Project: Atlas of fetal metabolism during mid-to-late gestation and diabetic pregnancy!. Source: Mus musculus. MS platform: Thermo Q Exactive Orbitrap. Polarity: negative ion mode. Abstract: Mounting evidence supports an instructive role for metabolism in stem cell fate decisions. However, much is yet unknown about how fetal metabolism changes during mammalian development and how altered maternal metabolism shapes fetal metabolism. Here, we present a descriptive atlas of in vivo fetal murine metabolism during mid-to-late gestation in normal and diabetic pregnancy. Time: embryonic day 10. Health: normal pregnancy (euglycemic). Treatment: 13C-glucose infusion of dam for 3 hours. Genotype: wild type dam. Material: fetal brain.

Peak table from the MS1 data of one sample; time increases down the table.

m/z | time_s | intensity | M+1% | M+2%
168.042 | 436 | 4.9e4 | - | -
511.159 | 436 | 4.7e4 | - | -
636.174 | 436 | 4.2e4 | - | -
88.061 | 436 | 3.6e4 | - | -
298.971 | 436 | 3.4e4 | - | -
88.017 | 436 | 3.2e4 | - | -
436.111 | 436 | 3.0e4 | - | -
294.028 | 436 | 2.6e4 | - | -
246.961 | 436 | 2.3e4 | - | -
507.148 | 436 | 2.3e4 | - | -
235.092 | 436 | 2.3e4 | - | -
777.115 | 436 | 1.9e4 | - | -
304.070 | 439 | 2.1e5 | 33 | -
210.982 | 439 | 8.6e4 | - | -
249.033 | 439 | 5.3e4 | - | -
185.081 | 439 | 3.2e4 | - | -
761.188 | 439 | 2.9e4 | - | -
341.149 | 439 | 1.9e4 | - | -
505.105 | 442 | 2.5e5 | 15 | 14
630.119 | 442 | 1.9e5 | - | -
755.134 | 442 | 1.2e5 | - | -
310.090 | 442 | 1.1e5 | - | -
880.148 | 442 | 1.1e5 | - | -
142.997 | 442 | 9.4e4 | - | -
182.954 | 442 | 9.2e4 | - | -
126.039 | 442 | 5.1e4 | - | -
197.974 | 442 | 4.3e4 | - | -
131.058 | 442 | 3.9e4 | - | -
632.115 | 442 | 3.2e4 | - | -
128.006 | 442 | 3.2e4 | - | -
877.121 | 442 | 3.1e4 | - | -
255.076 | 442 | 2.9e4 | - | -
652.100 | 442 | 2.7e4 | - | -
254.033 | 442 | 2.5e4 | - | -
180.065 | 442 | 2.3e4 | - | -
632.170 | 442 | 1.9e4 | - | -
124.015 | 445 | 2.3e5 | - | -
123.998 | 445 | 2.1e5 | - | -
163.998 | 445 | 2.1e5 | - | -
874.093 | 445 | 2.0e5 | 32 | 33
